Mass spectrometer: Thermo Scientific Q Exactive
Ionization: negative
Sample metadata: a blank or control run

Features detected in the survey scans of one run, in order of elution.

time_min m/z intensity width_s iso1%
4.80 121.944 5.0e4 78 -
4.80 358.894 2.7e4 31 -
4.80 289.902 2.1e4 33 -
4.82 106.041 1.2e5 2 -
4.82 248.973 7.4e4 32 -
4.82 232.171 2.7e4 59 -
4.82 124.052 2.6e4 4 -
4.82 139.076 2.1e4 10 -
4.83 401.899 4.4e4 19 -
4.83 239.092 2.1e4 15 -
4.85 140.964 7.9e4 6 -
4.85 141.071 7.5e4 5 -
4.85 85.974 5.4e4 2 -
4.85 105.955 5.2e4 2 -
4.85 258.987 2.2e4 13 -
4.85 223.919 2.2e4 37 -
4.86 119.077 1.5e5 2 -
4.86 176.984 9.7e4 75 -
4.87 316.921 9.7e4 41 -
4.87 337.908 5.5e4 36 -
4.87 356.914 3.3e4 33 -
4.87 313.909 2.4e4 10 -
4.87 241.181 2.1e4 5 -
4.87 195.139 2.0e4 40 -
4.88 271.936 5.4e4 34 -
4.88 161.022 2.7e4 170 -
4.88 326.208 2.3e4 36 -
4.89 118.993 1.7e5 3 -
4.89 90.010 3.4e4 100 -
4.89 202.999 2.0e4 4 -
4.90 211.953 3.7e4 28 -
4.90 301.217 3.3e4 98 -
4.90 267.900 2.1e4 9 -
4.92 119.077 1.6e5 3 -
4.92 165.041 8.5e4 22 -
4.92 107.036 2.0e4 3 -
4.93 186.958 1.3e5 56 -
4.93 141.070 9.2e4 9 -
4.93 106.024 5.7e4 14 -
4.93 285.271 2.8e4 70 -
4.94 154.051 2.2e4 3 -
4.94 105.046 2.2e4 16 -
4.94 210.946 2.2e4 18 -
4.95 343.285 2.9e4 54 -
4.95 83.996 2.6e4 47 -
4.96 214.880 6.1e4 37 -
4.97 140.963 9.2e4 4 -
4.97 304.086 8.3e4 13 -
4.97 240.925 2.2e4 8 -
4.97 218.876 2.1e4 2 -
4.97 164.964 2.0e4 14 -
4.97 234.150 2.0e4 24 -
4.99 225.926 1.1e5 21 -
4.99 235.974 2.1e4 4 -
4.99 195.139 2.1e4 15 -
5.00 126.031 2.1e4 16 -
5.01 279.960 3.3e4 22 -
5.01 187.861 3.1e4 27 -
5.01 156.981 2.2e4 8 -
5.02 216.880 6.6e4 37 -
5.02 96.977 6.5e4 8 -
5.02 138.970 4.6e4 16 -
5.02 138.988 4.2e4 73 -
5.02 232.979 3.1e4 14 -
5.02 135.971 3.1e4 9 -
5.02 329.183 2.7e4 16 -
5.02 158.072 2.3e4 16 -
5.02 127.051 2.2e4 27 -
5.02 103.015 2.1e4 7 -
5.02 189.858 2.0e4 7 -
5.03 183.037 1.7e5 13 -
5.03 95.980 9.9e4 12 -
5.03 122.994 4.9e4 6 -
5.03 178.963 2.5e4 44 -
5.03 239.092 2.4e4 18 -
5.03 195.077 2.2e4 21 -
5.04 157.976 8.3e4 12 -
5.04 105.955 5.4e4 4 -
5.04 105.017 5.3e4 37 -
5.04 213.015 4.9e4 11 -
5.04 85.974 4.4e4 4 -
5.04 104.021 2.5e4 47 -
5.05 167.952 2.7e4 19 -
5.05 160.061 2.0e4 5 -
5.06 146.909 2.2e4 4 -
5.06 203.092 2.0e4 8 -
5.07 118.952 2.7e4 17 -
5.07 173.957 2.2e4 6 -
5.07 207.139 2.2e4 21 -
5.07 80.012 2.1e4 16 -
5.08 198.954 6.3e4 16 -
5.08 91.030 3.6e4 16 -
5.09 141.071 8.6e4 4 -
5.09 157.013 5.8e4 5 -
5.09 266.024 5.0e4 4 -
5.09 303.091 3.8e4 4 -
5.09 147.066 3.0e4 129 -
5.09 267.019 2.7e4 3 -
5.10 121.037 1.3e5 5 -
5.10 140.964 1.0e5 9 -
